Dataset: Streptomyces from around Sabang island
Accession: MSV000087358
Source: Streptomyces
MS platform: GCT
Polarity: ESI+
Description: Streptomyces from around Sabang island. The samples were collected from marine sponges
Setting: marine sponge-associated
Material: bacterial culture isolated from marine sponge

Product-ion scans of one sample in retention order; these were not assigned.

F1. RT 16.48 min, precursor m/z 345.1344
{327.1219, 100}; {328.1313, 42}; {301.1099, 33}; {285.1143, 32}; {267.1061, 29}; {333.1587, 19}; {311.1398, 18}; {295.1018, 16}; {240.2325, 15}; {121.0646, 15}; {147.0945, 15}; {317.1442, 15}; {105.0631, 14}; {329.1347, 14}; {286.0527, 14}; {299.1435, 13}; {263.1168, 12}; {144.0428, 11}; {158.0764, 11}; {266.0620, 11}; {110.0483, 11}; {327.2425, 10}

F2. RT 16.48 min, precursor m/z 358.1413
{358.1433, 100}; {341.1129, 17}; {130.0617, 12}; {132.0807, 11}; {279.1513, 10}; {133.0642, 9}; {356.1556, 9}; {317.1432, 9}; {315.1368, 8}; {314.1171, 8}; {121.0615, 7}; {313.1199, 7}; {282.0966, 6}; {356.2799, 6}; {91.0552, 6}; {144.0459, 6}; {333.1239, 6}; {147.0830, 6}; {107.0605, 5}; {229.0163, 5}; {340.1363, 5}; {296.0948, 5}

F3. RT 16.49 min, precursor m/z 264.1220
{120.0400, 100}; {104.0318, 22}; {121.0487, 11}; {126.0343, 11}; {102.0621, 10}; {116.0590, 8}; {128.0612, 8}; {262.1132, 7}; {103.0506, 7}; {109.0614, 7}; {145.0888, 7}; {92.0413, 7}; {119.0755, 6}; {107.0688, 6}; {110.0639, 5}; {124.0703, 5}; {133.0707, 5}; {132.1299, 5}; {96.0825, 4}; {108.0713, 4}

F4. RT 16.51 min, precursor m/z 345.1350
{345.1400, 100}; {327.1246, 18}; {328.1278, 5}; {301.1094, 4}; {317.1528, 2}; {117.0672, 2}; {329.1380, 2}; {333.1250, 2}; {315.1308, 1}; {299.1345, 1}; {118.0423, 1}; {300.1224, 1}; {131.0810, 1}; {119.0880, 1}; {253.0699, 1}; {120.0374, 1}; {343.2855, 1}; {343.1227, 1}; {286.1056, 1}; {280.0982, 1}; {326.1148, 1}; {341.2742, 1}

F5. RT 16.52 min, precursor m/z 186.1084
{110.0587, 100}; {104.0318, 62}; {126.0361, 49}; {107.0826, 45}; {112.0216, 25}; {109.0541, 25}; {117.0524, 24}; {149.0918, 22}; {91.0479, 19}; {160.0799, 19}; {141.0585, 18}; {121.0932, 18}; {99.0221, 16}; {113.0298, 15}; {144.0710, 14}; {93.0578, 13}; {96.0260, 12}; {132.0289, 12}; {108.0797, 11}; {112.1122, 11}; {119.0576, 11}; {114.1157, 9}

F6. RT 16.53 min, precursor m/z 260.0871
{260.0901, 100}; {120.0423, 64}; {118.0615, 27}; {121.0607, 22}; {116.0465, 18}; {103.0511, 16}; {91.0481, 16}; {128.0572, 16}; {130.0669, 13}; {97.0223, 12}; {117.0600, 12}; {94.0600, 11}; {155.0643, 10}; {129.0631, 9}; {106.0599, 8}; {119.0660, 8}; {115.0515, 8}; {144.0742, 7}; {162.0567, 7}; {92.0440, 7}; {145.0699, 5}; {122.0539, 5}

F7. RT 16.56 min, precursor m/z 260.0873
{260.0900, 100}; {120.0438, 49}; {118.0617, 25}; {121.0595, 22}; {116.0492, 21}; {136.0733, 17}; {91.0486, 15}; {117.0592, 15}; {130.0626, 14}; {106.0621, 13}; {103.0498, 13}; {144.0776, 12}; {128.0590, 12}; {115.0521, 11}; {97.0239, 10}; {143.0690, 10}; {162.0580, 9}; {125.0208, 9}; {155.0621, 8}; {145.0674, 8}; {94.0575, 8}; {129.0651, 7}

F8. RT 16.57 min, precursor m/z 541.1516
{282.0718, 100}; {283.0779, 35}; {333.1284, 11}; {300.0829, 8}; {266.0543, 7}; {315.1213, 7}; {527.2645, 4}

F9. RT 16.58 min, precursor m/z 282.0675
{264.0735, 100}; {266.0604, 50}; {130.0602, 33}; {105.0586, 26}; {116.0499, 26}; {265.0901, 25}; {134.0763, 22}; {103.0478, 19}; {140.0502, 16}; {267.0435, 16}; {143.0656, 15}; {280.1086, 14}; {118.0581, 14}; {124.0711, 12}; {120.0460, 12}; {129.0440, 12}; {117.0488, 11}; {135.1113, 11}; {157.0723, 11}; {127.0675, 11}; {155.0624, 11}; {209.0578, 10}

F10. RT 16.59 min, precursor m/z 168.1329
{106.0658, 100}; {93.0628, 89}; {115.0511, 59}; {107.0766, 57}; {137.1061, 50}; {124.0579, 46}; {133.1339, 46}; {127.0635, 40}; {111.0404, 39}; {130.0600, 39}; {105.0651, 31}; {122.0978, 31}; {134.0875, 30}; {135.0070, 27}; {154.0555, 26}; {123.0612, 24}; {92.0513, 19}; {95.0608, 10}; {81.0724, 6}; {162.0340, 6}

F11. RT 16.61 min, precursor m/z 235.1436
{140.0466, 100}; {115.0492, 47}; {168.0623, 43}; {117.0623, 43}; {130.0620, 42}; {105.0666, 35}; {106.0767, 32}; {153.0699, 28}; {113.0387, 26}; {103.0516, 23}; {133.0567, 21}; {120.0660, 18}; {108.0673, 18}; {136.0914, 17}; {167.0504, 17}; {121.0755, 17}; {185.0683, 16}; {107.0707, 16}; {132.0519, 16}; {98.0949, 15}; {99.0419, 14}; {110.0551, 14}

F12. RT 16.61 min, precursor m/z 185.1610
{126.0391, 100}; {115.0511, 81}; {140.1390, 57}; {110.0544, 34}; {104.0284, 34}; {112.0180, 34}; {114.0312, 31}; {128.1497, 27}; {141.1428, 27}; {124.0668, 25}; {116.0804, 24}; {121.0554, 23}; {108.0421, 23}; {120.0419, 22}; {155.0698, 22}; {99.0075, 20}; {117.0548, 18}; {100.0404, 16}; {109.9285, 9}; {160.9104, 8}; {125.9684, 7}; {107.0541, 6}

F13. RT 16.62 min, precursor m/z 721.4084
{527.2715, 100}; {333.1324, 42}; {509.2609, 41}; {315.1194, 28}; {528.2755, 27}; {305.1347, 14}; {297.1072, 12}; {334.1327, 11}; {269.1146, 10}; {510.2669, 10}; {287.1279, 9}; {529.2791, 6}; {345.1360, 6}; {463.1725, 5}; {294.9413, 4}; {316.1206, 4}

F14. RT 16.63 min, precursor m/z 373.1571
{130.0624, 100}; {333.1216, 9}; {131.0704, 8}; {355.1188, 7}; {297.1072, 6}; {315.1170, 6}; {132.0794, 6}; {371.1714, 5}; {340.1272, 5}; {293.1432, 4}; {325.1073, 4}

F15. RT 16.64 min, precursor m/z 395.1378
{264.1218, 100}; {393.2933, 43}; {266.0982, 21}; {393.1693, 20}; {136.0336, 20}; {105.0663, 20}; {379.1123, 17}; {148.0565, 14}; {377.1398, 13}; {123.0552, 12}; {121.0707, 11}; {351.1570, 10}; {376.1536, 10}; {265.1268, 10}; {91.0455, 9}; {317.1384, 9}; {107.0447, 9}; {298.1394, 9}; {365.1832, 9}; {179.0423, 9}; {146.0605, 9}; {350.1548, 9}

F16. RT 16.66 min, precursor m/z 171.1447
{89.0644, 100}; {115.0502, 55}; {129.0411, 45}; {130.0277, 41}; {141.0965, 28}; {130.9501, 18}; {126.0519, 15}

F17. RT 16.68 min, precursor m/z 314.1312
{121.0614, 100}; {103.0502, 63}; {100.9975, 53}; {117.0320, 50}; {93.0685, 27}; {177.0616, 26}; {104.0560, 26}; {312.1304, 26}; {91.0492, 24}; {298.1408, 24}; {123.0888, 23}; {145.0324, 22}; {118.0285, 21}; {106.0360, 18}; {297.0984, 18}; {105.0652, 17}; {102.9961, 17}; {134.0415, 16}; {130.0531, 15}; {146.0623, 14}; {299.1320, 14}; {107.0623, 13}

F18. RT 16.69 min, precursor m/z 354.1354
{120.0493, 100}; {121.0550, 73}; {335.1636, 54}; {352.1517, 53}; {317.0946, 51}; {146.0803, 51}; {293.1140, 48}; {337.1145, 47}; {278.0723, 45}; {321.1410, 43}; {307.0857, 42}; {109.0784, 38}; {274.0960, 38}; {305.1595, 35}; {257.1297, 34}; {336.1425, 34}; {258.0799, 34}; {154.0599, 33}; {106.0639, 33}; {296.0733, 31}; {279.1001, 31}; {311.0113, 30}

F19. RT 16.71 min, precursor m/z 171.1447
{126.0481, 100}; {115.0492, 84}; {113.0500, 52}; {98.0944, 38}; {155.0289, 38}; {136.0589, 36}; {154.0789, 31}; {91.0571, 20}; {127.1439, 20}; {89.0373, 19}; {112.0187, 17}; {129.0415, 10}; {143.0316, 6}; {98.9473, 5}

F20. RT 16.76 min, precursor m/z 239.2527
{101.1020, 100}; {105.0654, 68}; {157.1690, 61}; {122.0883, 24}; {130.1579, 20}; {103.0451, 16}; {100.0659, 8}; {158.1774, 6}; {159.0929, 6}; {164.1029, 5}; {154.0669, 5}; {140.0433, 5}; {130.0606, 5}; {131.0591, 5}; {104.0592, 4}; {131.1511, 4}

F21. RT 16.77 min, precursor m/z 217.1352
{144.0804, 100}; {115.0523, 72}; {117.0579, 59}; {143.0717, 29}; {107.0510, 24}; {116.0517, 21}; {120.0415, 21}; {118.0647, 18}; {145.0793, 16}; {109.0742, 13}; {128.0545, 12}; {91.0498, 9}; {127.0471, 9}; {108.0637, 8}; {103.0500, 8}; {104.0487, 7}; {105.0519, 6}; {102.0430, 5}; {131.0526, 5}; {129.0461, 5}; {155.0580, 5}

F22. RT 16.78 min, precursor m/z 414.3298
{414.3344, 100}; {412.3193, 17}; {98.0908, 15}; {126.1223, 2}; {99.0956, 1}; {105.0646, 1}; {374.1443, 1}; {396.3173, 1}; {402.1355, 1}; {356.1202, 1}; {380.2854, 1}; {382.2976, 1}

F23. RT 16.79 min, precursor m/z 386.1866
{386.1921, 100}; {308.9698, 20}; {356.1228, 8}; {326.9886, 7}; {384.1803, 6}; {374.1287, 5}; {251.1275, 5}; {338.1283, 5}; {172.9995, 5}; {358.1452, 5}; {357.1317, 3}; {130.0666, 3}; {136.9791, 3}; {154.9850, 3}; {367.1621, 3}; {101.0558, 3}; {309.9906, 3}; {354.1329, 3}; {307.1123, 3}; {339.1755, 3}; {121.0543, 2}; {266.9804, 2}

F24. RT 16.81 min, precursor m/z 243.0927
{103.0508, 100}; {116.0471, 37}; {118.0624, 31}; {105.0662, 30}; {104.0496, 25}; {130.0598, 22}; {145.0750, 15}; {91.0482, 12}; {117.0524, 11}; {122.0956, 10}; {243.0891, 9}; {128.0475, 9}; {172.0849, 8}; {102.0410, 6}; {170.0725, 5}; {134.0589, 4}; {143.0582, 4}

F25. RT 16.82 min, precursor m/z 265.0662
{117.0604, 100}; {97.0209, 90}; {119.0641, 90}; {167.0481, 77}; {130.0662, 75}; {104.0333, 60}; {263.0928, 59}; {107.0564, 58}; {121.0604, 56}; {263.1810, 56}; {129.0661, 48}; {127.0761, 46}; {140.0700, 44}; {141.0587, 44}; {105.0628, 40}; {136.9612, 39}; {106.0813, 38}; {137.0586, 38}; {142.0682, 38}; {134.0590, 38}; {113.0247, 37}; {95.0464, 35}

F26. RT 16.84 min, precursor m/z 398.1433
{266.1057, 100}; {182.0548, 14}; {134.0416, 10}; {267.1078, 9}; {396.3106, 7}; {268.1026, 5}; {322.1599, 4}

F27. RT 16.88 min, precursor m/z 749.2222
{265.0674, 100}; {383.1039, 84}; {507.1553, 22}; {266.0739, 21}; {373.1279, 20}; {335.0657, 20}; {508.1635, 19}; {384.1067, 18}; {271.0649, 18}; {385.1062, 12}; {559.1376, 11}; {299.0438, 9}; {510.1674, 8}; {541.1202, 8}; {525.1666, 8}; {262.0551, 7}; {407.1417, 7}; {280.0611, 6}; {523.1274, 6}; {243.0960, 6}; {309.1173, 5}; {336.0673, 5}

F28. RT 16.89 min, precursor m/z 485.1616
{172.0889, 100}; {145.0755, 28}; {243.0889, 16}; {130.0615, 16}; {216.0845, 13}; {103.0516, 13}; {198.0678, 13}; {170.0721, 12}; {173.0912, 11}; {118.0600, 10}; {244.0888, 9}; {157.0665, 6}; {146.0751, 5}

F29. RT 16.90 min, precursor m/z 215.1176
{107.0507, 100}; {109.0757, 44}; {108.0631, 38}; {120.0436, 10}; {91.0517, 4}; {93.0389, 4}; {115.0537, 4}

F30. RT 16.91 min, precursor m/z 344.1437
{117.0300, 100}; {265.0669, 47}; {145.0285, 29}; {177.0513, 25}; {91.0484, 19}; {119.0519, 17}; {89.0306, 16}; {149.0580, 13}; {329.0649, 13}; {134.0316, 12}; {327.0371, 11}; {130.0550, 10}; {330.0757, 10}; {151.0741, 9}; {121.0596, 9}; {285.0906, 9}; {266.0659, 9}; {299.0616, 8}; {146.0320, 8}; {106.0444, 7}; {90.0348, 6}; {335.1306, 6}

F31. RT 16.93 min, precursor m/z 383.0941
{381.2058, 100}; {271.0646, 60}; {119.0494, 58}; {117.0556, 49}; {144.0471, 44}; {120.0488, 41}; {273.0916, 33}; {305.1534, 33}; {307.1103, 32}; {105.0602, 30}; {348.1699, 26}; {351.0883, 26}; {353.1439, 25}; {339.0197, 25}; {321.0736, 24}; {363.1451, 24}; {118.0583, 24}; {113.0355, 24}; {333.2043, 23}; {292.1060, 23}; {294.1060, 23}; {335.0934, 22}

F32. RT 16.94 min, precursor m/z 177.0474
{100.9971, 100}; {100.0744, 38}; {103.0489, 36}; {105.0644, 25}; {121.0691, 18}; {160.0659, 15}; {118.0567, 15}; {115.0514, 15}; {147.0892, 12}; {89.0312, 12}; {107.0475, 11}; {93.0601, 11}; {106.0616, 10}; {109.0754, 10}; {128.0681, 9}; {117.0584, 9}; {136.0168, 9}; {120.0541, 9}; {175.1275, 9}; {104.0442, 8}; {108.0014, 8}; {155.0609, 8}

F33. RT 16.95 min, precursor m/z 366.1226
{120.0404, 100}; {288.1644, 87}; {348.1236, 49}; {364.1726, 49}; {303.0998, 48}; {105.0643, 47}; {111.0476, 43}; {136.0469, 43}; {132.0604, 42}; {130.0629, 39}; {287.1376, 38}; {92.0485, 35}; {289.1373, 34}; {306.1397, 31}; {347.1302, 31}; {336.1289, 30}; {322.1238, 28}; {305.1918, 28}; {106.0771, 27}; {108.0842, 27}; {350.1287, 27}; {277.1109, 26}

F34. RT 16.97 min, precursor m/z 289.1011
{137.0591, 100}; {133.0242, 54}; {94.0370, 53}; {108.0222, 44}; {151.0414, 39}; {122.0317, 38}; {271.1350, 24}; {121.0280, 14}; {118.0594, 13}; {120.0484, 13}; {152.0478, 12}; {253.1366, 12}; {109.0212, 12}; {272.1265, 12}; {98.0539, 11}; {130.0605, 11}; {134.0366, 11}; {117.0598, 10}; {91.0447, 10}; {107.0780, 10}; {168.0775, 10}; {138.0631, 9}

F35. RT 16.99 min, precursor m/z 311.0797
{293.1519, 100}; {120.0769, 60}; {130.0652, 44}; {105.0641, 41}; {295.1037, 40}; {292.1294, 39}; {121.0686, 39}; {96.0751, 36}; {129.0579, 32}; {113.0932, 31}; {309.1312, 31}; {135.0971, 30}; {264.0063, 30}; {100.9994, 30}; {109.0587, 29}; {111.0672, 29}; {294.1061, 29}; {126.0936, 26}; {91.0507, 25}; {263.0688, 25}; {106.0194, 24}; {141.0587, 24}

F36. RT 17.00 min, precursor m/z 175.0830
{130.0642, 100}; {105.0555, 82}; {145.0776, 77}; {104.0395, 69}; {118.0576, 58}; {107.0472, 56}; {131.0610, 53}; {132.0731, 50}; {147.0850, 47}; {106.0747, 44}; {122.0567, 39}; {117.0546, 35}; {148.0733, 34}; {96.0383, 27}; {115.0463, 26}; {134.0605, 26}; {92.0383, 25}; {119.0593, 24}; {103.0515, 23}; {128.1121, 23}; {160.0590, 21}; {133.0554, 21}

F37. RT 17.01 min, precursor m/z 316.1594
{298.1519, 100}; {130.0633, 73}; {299.1494, 23}; {132.0428, 21}; {270.1536, 16}; {146.0609, 10}; {157.0771, 8}; {102.0441, 7}; {175.0846, 7}; {128.0493, 7}; {276.1742, 6}; {106.0634, 6}; {288.1747, 6}; {314.1067, 6}; {115.0574, 5}; {114.0413, 5}; {158.0730, 4}; {147.0828, 4}; {117.0517, 4}

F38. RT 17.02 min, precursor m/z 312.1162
{312.1204, 100}; {121.0620, 10}; {294.0790, 10}; {296.1061, 9}; {130.0734, 8}; {118.0652, 7}; {94.0616, 7}; {103.0509, 7}; {265.1815, 6}; {293.1549, 6}; {182.0984, 6}; {100.9971, 5}; {310.1762, 5}; {110.0528, 5}; {235.1335, 5}; {263.1255, 5}; {91.0461, 5}; {115.0553, 5}; {156.0790, 5}; {139.0914, 4}; {281.1203, 4}; {93.0617, 4}

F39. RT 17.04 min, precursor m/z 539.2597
{522.2299, 100}; {452.2382, 47}; {335.1863, 47}; {445.2053, 33}; {312.1171, 32}; {523.2310, 30}; {334.1712, 29}; {130.0662, 22}; {451.2314, 18}; {296.1407, 16}; {306.1786, 16}; {446.2121, 16}; {313.1197, 15}; {524.2365, 14}; {336.1845, 14}; {316.1617, 14}; {366.1268, 14}; {537.1989, 14}; {295.1328, 13}; {333.1684, 12}; {319.1594, 12}; {120.0390, 11}

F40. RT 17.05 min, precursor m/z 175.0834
{175.0849, 100}; {104.0481, 57}; {132.0630, 49}; {131.0572, 41}; {134.0570, 39}; {96.0370, 36}; {145.0725, 34}; {103.0477, 28}; {148.0769, 27}; {105.0504, 27}; {147.0846, 26}; {119.0585, 25}; {107.0467, 22}; {133.0639, 22}; {106.0559, 20}; {120.0410, 19}; {117.0518, 15}; {160.0713, 15}; {115.0591, 11}; {127.1027, 11}; {130.0459, 10}; {121.0602, 9}

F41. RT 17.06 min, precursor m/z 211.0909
{115.0522, 100}; {98.0536, 81}; {114.0914, 70}; {138.1256, 63}; {109.0967, 36}; {135.0960, 30}; {108.0658, 29}; {133.0706, 29}; {123.0874, 29}; {154.0758, 29}; {95.0729, 28}; {125.0627, 28}; {183.1431, 28}; {107.0882, 27}; {130.0584, 23}; {155.1533, 23}; {110.0646, 21}; {96.0759, 21}; {97.0487, 20}; {91.0526, 19}; {93.0604, 19}; {111.0686, 19}

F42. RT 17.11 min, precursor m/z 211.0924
{114.0877, 100}; {98.0502, 44}; {115.0577, 21}; {121.0794, 20}; {107.0808, 19}; {108.0804, 18}; {117.0514, 17}; {106.0582, 17}; {134.0890, 15}; {140.0621, 15}; {138.1085, 15}; {142.0584, 13}; {151.0693, 13}; {95.0818, 12}; {116.0544, 12}; {129.0649, 11}; {109.0781, 11}; {112.0795, 10}; {130.1190, 10}; {137.0955, 10}; {133.0689, 10}; {102.0463, 9}

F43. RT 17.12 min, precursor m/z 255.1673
{121.0683, 100}; {255.1668, 55}; {122.0802, 41}; {123.0870, 20}; {105.0629, 20}; {103.0497, 19}; {107.0573, 15}; {134.0831, 15}; {133.0704, 15}; {135.0910, 14}; {147.0934, 14}; {106.0646, 13}; {148.1092, 12}; {91.0482, 12}; {104.0467, 10}; {119.0546, 10}; {94.0568, 10}; {137.0708, 8}; {175.0954, 7}; {136.0966, 6}; {149.1046, 6}; {146.0805, 6}

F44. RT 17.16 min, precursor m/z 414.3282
{414.3340, 100}; {98.0913, 10}; {412.3210, 6}; {396.3219, 4}; {397.3257, 2}; {356.1176, 1}; {380.3001, 1}; {384.1277, 1}

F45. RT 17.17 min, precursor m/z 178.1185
{121.0612, 100}; {105.0690, 92}; {103.0509, 25}; {100.9975, 24}; {106.0711, 15}; {91.0450, 13}; {115.0514, 6}; {100.0661, 6}; {104.0501, 6}; {107.0769, 4}; {122.1015, 4}

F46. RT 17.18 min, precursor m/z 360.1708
{360.1733, 100}; {298.1703, 10}; {285.0836, 8}; {281.1220, 8}; {342.1548, 7}; {300.1754, 7}; {331.0986, 5}; {343.1069, 5}; {299.1396, 4}; {104.0557, 4}; {332.0861, 4}; {358.1549, 4}; {118.0643, 4}; {103.0501, 4}; {326.1021, 4}; {131.0699, 4}; {121.0698, 4}; {329.1221, 3}; {120.0782, 3}; {315.1386, 3}; {328.0871, 3}; {272.1244, 3}

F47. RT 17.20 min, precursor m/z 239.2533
{157.1689, 100}; {101.1029, 33}; {130.1550, 15}; {158.1714, 9}

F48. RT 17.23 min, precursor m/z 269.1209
{253.1001, 100}; {136.0965, 55}; {120.0840, 47}; {167.0597, 45}; {115.0461, 39}; {105.0440, 35}; {91.0457, 32}; {135.0817, 32}; {140.0511, 29}; {137.0888, 29}; {153.0820, 29}; {107.0645, 27}; {145.1112, 27}; {156.0318, 26}; {130.0672, 24}; {138.1032, 23}; {148.1030, 23}; {93.0518, 23}; {121.0267, 23}; {104.0459, 22}; {111.9918, 22}; {144.0819, 22}

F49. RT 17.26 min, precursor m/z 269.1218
{269.1252, 100}; {140.0452, 54}; {253.0840, 40}; {103.0482, 38}; {91.0479, 38}; {167.0638, 35}; {243.0825, 32}; {128.0378, 30}; {236.0910, 29}; {121.0755, 28}; {185.0606, 25}; {135.1024, 25}; {93.0338, 24}; {133.0923, 24}; {156.0812, 24}; {145.0760, 23}; {95.0468, 21}; {101.0571, 21}; {136.1039, 21}; {106.0688, 21}; {143.0482, 21}; {115.0540, 20}

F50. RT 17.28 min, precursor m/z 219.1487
{103.0490, 100}; {105.0649, 73}; {130.0680, 63}; {120.0652, 62}; {128.0517, 56}; {94.0598, 30}; {115.0639, 29}; {121.0483, 27}; {116.0432, 26}; {118.0596, 25}; {200.0708, 25}; {104.0469, 24}; {129.0762, 24}; {133.0533, 23}; {147.0858, 23}; {144.0664, 23}; {161.1530, 23}; {97.0593, 22}; {137.0740, 21}; {125.0589, 21}; {132.0527, 21}; {101.0140, 20}

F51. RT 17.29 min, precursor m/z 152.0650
{106.0582, 100}; {134.0555, 78}; {91.0480, 49}; {123.0847, 29}; {117.0461, 26}; {116.0409, 22}; {109.0797, 17}; {107.0830, 16}; {119.0394, 10}; {135.0516, 10}; {91.8944, 5}

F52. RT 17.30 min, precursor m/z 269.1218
{140.0482, 100}; {269.1243, 36}; {267.1050, 34}; {94.0567, 30}; {253.0944, 28}; {120.0725, 24}; {155.0595, 22}; {206.0791, 21}; {132.0683, 21}; {112.9780, 16}; {99.0712, 16}; {121.0469, 16}; {110.1042, 15}; {134.0746, 15}; {124.0536, 14}; {117.0613, 13}; {130.1703, 13}; {262.3117, 13}; {103.0484, 12}; {123.0688, 12}; {118.0656, 11}; {119.0765, 11}

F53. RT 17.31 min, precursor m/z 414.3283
{98.0924, 100}; {382.3112, 9}; {126.1262, 7}; {412.3179, 6}; {398.3287, 4}

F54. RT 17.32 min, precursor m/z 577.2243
{331.0969, 100}; {349.1028, 71}; {303.1004, 69}; {321.1104, 65}; {285.0868, 36}; {332.1065, 25}; {350.1100, 15}; {531.2333, 11}; {322.1231, 10}; {344.1171, 9}; {333.1271, 9}; {329.1496, 9}; {335.0980, 8}; {330.1187, 7}; {443.2224, 7}; {334.0768, 7}; {575.2109, 6}; {532.2252, 6}; {323.1112, 6}; {337.1231, 6}; {269.1299, 6}; {304.1033, 6}

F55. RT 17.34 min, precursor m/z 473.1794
{455.1726, 100}; {120.0707, 50}; {456.1693, 43}; {471.1793, 35}; {457.1987, 21}; {441.1628, 20}; {323.1202, 17}; {375.1096, 17}; {297.1100, 16}; {273.1018, 16}; {337.1531, 15}; {429.1455, 15}; {265.1294, 15}; {393.2968, 15}; {305.1219, 14}; {453.1575, 14}; {313.1288, 14}; {335.1230, 14}; {437.1890, 14}; {269.1169, 14}; {439.1703, 14}; {132.0455, 13}

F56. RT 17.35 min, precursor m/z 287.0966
{269.1301, 100}; {108.0631, 75}; {115.0523, 70}; {98.0572, 68}; {287.0954, 67}; {134.0579, 66}; {154.0805, 55}; {107.0596, 53}; {124.0766, 53}; {105.0554, 51}; {120.0437, 50}; {211.1371, 48}; {285.1057, 48}; {271.1320, 45}; {144.0781, 44}; {94.0570, 43}; {121.0457, 39}; {204.0764, 39}; {109.0685, 36}; {140.0536, 36}; {268.1473, 36}; {106.1242, 35}

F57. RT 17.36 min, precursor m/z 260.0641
{121.0635, 100}; {103.0492, 42}; {122.0703, 13}; {91.0579, 8}; {97.0331, 6}; {257.1018, 6}; {120.0758, 6}; {116.0570, 6}; {125.0214, 6}; {104.0466, 6}; {105.0584, 6}; {138.0818, 6}; {130.0644, 5}; {129.0574, 5}; {180.1091, 5}; {108.0775, 5}; {117.0553, 4}; {96.0384, 4}; {102.0468, 4}; {134.0681, 4}; {172.0652, 4}; {145.0088, 4}

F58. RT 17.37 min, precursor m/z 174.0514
{96.0387, 100}; {127.1076, 98}; {128.1151, 52}; {144.0852, 46}; {111.0744, 32}; {117.0522, 31}; {119.0734, 30}; {115.0632, 30}; {148.0925, 26}; {106.0583, 24}; {105.0653, 23}; {129.0726, 23}; {131.0448, 21}; {127.0330, 19}; {109.0986, 19}; {156.0740, 16}; {130.1282, 15}; {174.0544, 10}; {97.0892, 8}; {101.9987, 8}; {77.9416, 4}

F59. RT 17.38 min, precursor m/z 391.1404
{391.1416, 100}; {149.0258, 74}; {389.2051, 50}; {130.0624, 40}; {120.0452, 29}; {121.0575, 24}; {106.0626, 24}; {371.1185, 23}; {107.0516, 21}; {312.0964, 21}; {373.1257, 19}; {332.1057, 19}; {310.1395, 18}; {315.1776, 16}; {131.0640, 16}; {354.1881, 16}; {375.1367, 16}; {289.1101, 15}; {361.1642, 15}; {329.1294, 14}; {328.1379, 13}; {374.1534, 13}

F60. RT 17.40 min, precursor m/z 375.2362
{375.2402, 100}; {343.2116, 13}; {321.1593, 11}; {345.1914, 10}; {313.1616, 8}; {327.1800, 5}; {359.2047, 5}; {328.1845, 5}; {287.1542, 5}; {291.1119, 4}; {344.1949, 4}; {314.1738, 4}; {373.2146, 3}; {312.1631, 3}; {329.2000, 3}; {130.0653, 2}; {346.1922, 2}; {272.1277, 2}; {158.1006, 2}; {331.1686, 2}; {330.1735, 2}; {105.0624, 2}

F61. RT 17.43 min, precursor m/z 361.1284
{301.1147, 100}; {273.1210, 94}; {333.1399, 89}; {283.0984, 74}; {302.1156, 66}; {343.1483, 61}; {359.2094, 56}; {321.1051, 48}; {130.0675, 43}; {345.1593, 34}; {323.1265, 33}; {342.1553, 32}; {125.0651, 30}; {284.1294, 29}; {119.0776, 29}; {315.1346, 27}; {255.1087, 26}; {344.1492, 26}; {133.0977, 25}; {331.0999, 25}; {299.1187, 24}; {103.0506, 22}

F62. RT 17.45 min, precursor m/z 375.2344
{345.1919, 100}; {343.2104, 73}; {313.1682, 67}; {359.2088, 38}; {327.1853, 32}; {344.2040, 30}; {329.1973, 26}; {328.1892, 25}; {287.1527, 24}; {346.1942, 23}; {158.0925, 20}; {286.1489, 19}; {272.1307, 16}; {285.1371, 15}; {321.1564, 14}; {373.2239, 12}; {298.1514, 12}; {312.1572, 11}; {273.1396, 11}; {314.1751, 11}; {330.1738, 10}; {299.1505, 10}

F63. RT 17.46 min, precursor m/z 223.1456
{113.0288, 100}; {112.0188, 55}; {138.1297, 50}; {135.0858, 45}; {125.1069, 36}; {167.1539, 32}; {195.1489, 30}; {144.0502, 30}; {110.0527, 29}; {122.0933, 26}; {146.0134, 25}; {111.0537, 24}; {126.0437, 24}; {119.0517, 23}; {117.0563, 23}; {146.0828, 23}; {128.0614, 22}; {152.1015, 21}; {139.0881, 21}; {133.0849, 19}; {107.0725, 17}; {98.0905, 17}
